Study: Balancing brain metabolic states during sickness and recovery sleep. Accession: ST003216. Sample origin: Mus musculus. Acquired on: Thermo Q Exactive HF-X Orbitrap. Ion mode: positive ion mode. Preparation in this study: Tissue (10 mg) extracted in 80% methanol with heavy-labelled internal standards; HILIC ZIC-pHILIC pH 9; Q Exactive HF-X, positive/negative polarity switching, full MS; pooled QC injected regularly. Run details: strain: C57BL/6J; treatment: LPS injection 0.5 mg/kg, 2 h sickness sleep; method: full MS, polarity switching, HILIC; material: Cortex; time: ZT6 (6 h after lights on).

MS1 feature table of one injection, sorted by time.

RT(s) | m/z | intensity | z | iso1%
5 | 194.0845 | 4.9e6 | - | -
5 | 85.0760 | 2.5e6 | - | -
5 | 110.0713 | 5.3e5 | - | -
5 | 103.0866 | 5.1e5 | - | -
5 | 126.1025 | 2.8e5 | - | -
14 | 85.0760 | 1.9e6 | - | -
14 | 103.0865 | 5.0e5 | - | -
15 | 104.0705 | 6.2e6 | - | -
15 | 98.0712 | 1.4e6 | - | -
15 | 136.0215 | 1.1e6 | - | -
15 | 99.0552 | 7.1e5 | - | -
15 | 112.0869 | 5.3e5 | - | -
15 | 110.0712 | 5.0e5 | - | -
15 | 84.0556 | 4.3e5 | - | -
15 | 97.0760 | 3.3e5 | - | -
16 | 140.0818 | 6.3e5 | - | -
16 | 122.0712 | 6.3e5 | - | -
16 | 137.0822 | 5.0e5 | - | -
16 | 125.0821 | 3.2e5 | - | -
16 | 136.0869 | 3.0e5 | - | -
22 | 85.0760 | 3.4e6 | - | -
22 | 98.0713 | 1.5e6 | - | -
22 | 110.0713 | 7.0e5 | - | -
22 | 112.0869 | 6.9e5 | - | -
22 | 76.0393 | 5.1e5 | - | -
34 | 85.0760 | 4.9e6 | - | -
34 | 103.0866 | 1.5e6 | - | -
34 | 98.0713 | 1.2e6 | - | -
34 | 110.0713 | 1.1e6 | - | -
34 | 112.0869 | 7.5e5 | - | -
34 | 97.0761 | 4.7e5 | - | -
34 | 87.0553 | 3.2e5 | - | -
34 | 163.0978 | 3.1e5 | - | -
34 | 101.0346 | 3.0e5 | - | -
44 | 85.0760 | 1.4e6 | - | -
44 | 103.0866 | 4.4e5 | - | -
44 | 119.0815 | 4.0e5 | - | -
45 | 124.0969 | 1.7e6 | - | -
47 | 194.0845 | 4.7e6 | - | -
52 | 135.1015 | 3.3e6 | - | -
52 | 85.0760 | 2.4e6 | - | -
52 | 86.0600 | 1.1e6 | - | -
53 | 98.0713 | 1.9e6 | - | -
53 | 112.0869 | 1.1e6 | - | -
53 | 140.0819 | 8.6e5 | - | -
53 | 113.0709 | 7.5e5 | - | -
53 | 110.0713 | 7.5e5 | - | -
53 | 122.0713 | 7.2e5 | - | -
53 | 97.0761 | 6.3e5 | - | -
53 | 137.0822 | 5.8e5 | - | -
53 | 152.0819 | 4.1e5 | - | -
53 | 154.0975 | 3.9e5 | - | -
53 | 179.0928 | 3.9e5 | - | -
53 | 136.0870 | 3.8e5 | - | -
53 | 126.0662 | 3.7e5 | - | -
53 | 123.0665 | 3.4e5 | - | -
53 | 151.0980 | 3.2e5 | - | -
53 | 149.0822 | 3.1e5 | - | -
53 | 138.0662 | 3.1e5 | - | -
53 | 125.0822 | 3.1e5 | - | -
53 | 163.0979 | 2.9e5 | - | -
53 | 165.0771 | 2.7e5 | - | -
58 | 85.0760 | 2.1e6 | - | -
58 | 212.0987 | 5.9e5 | - | -
64 | 135.1015 | 3.1e6 | - | -
70 | 212.0701 | 2.8e5 | - | -
71 | 98.0713 | 1.5e6 | - | -
71 | 112.0869 | 8.0e5 | - | -
72 | 194.0845 | 5.5e6 | - | -
73 | 85.0760 | 9.6e5 | - | -
73 | 110.0713 | 7.2e5 | - | -
73 | 212.0892 | 3.3e5 | - | -
73 | 103.0866 | 3.1e5 | - | -
73 | 867.5162 | 2.9e5 | 1 | 54
73 | 419.2340 | 2.8e5 | - | -
74 | 577.5186 | 1.9e6 | 1 | 40
74 | 475.2968 | 1.8e6 | 1 | 27
74 | 884.5429 | 1.7e6 | 1 | 59
74 | 361.2733 | 1.0e6 | 1 | 18
74 | 492.3234 | 8.3e5 | 1 | 32
74 | 766.5586 | 5.1e5 | 1 | 56
74 | 290.1889 | 3.8e5 | 3 | 38
74 | 460.2934 | 3.1e5 | - | -
74 | 860.5404 | 2.7e5 | 1 | 59
75 | 515.2894 | 1.6e6 | 1 | 24
75 | 880.5115 | 8.3e5 | 1 | 62
75 | 352.2972 | 5.4e5 | - | -
75 | 603.5343 | 4.6e5 | - | -
75 | 434.7797 | 3.8e5 | - | -
75 | 82.9892 | 3.7e5 | - | -
75 | 416.2672 | 3.3e5 | - | -
75 | 605.5499 | 2.9e5 | 1 | 46
77 | 627.5344 | 3.7e6 | 1 | 49
77 | 599.5029 | 2.3e6 | 1 | 42
77 | 339.2891 | 2.1e6 | 1 | 25
77 | 788.5430 | 2.0e6 | 1 | 41
77 | 625.5188 | 1.4e6 | 1 | 44
77 | 790.5590 | 1.4e6 | 1 | 47
77 | 346.2737 | 1.2e6 | 1 | 21
77 | 904.5903 | 1.2e6 | 1 | 47
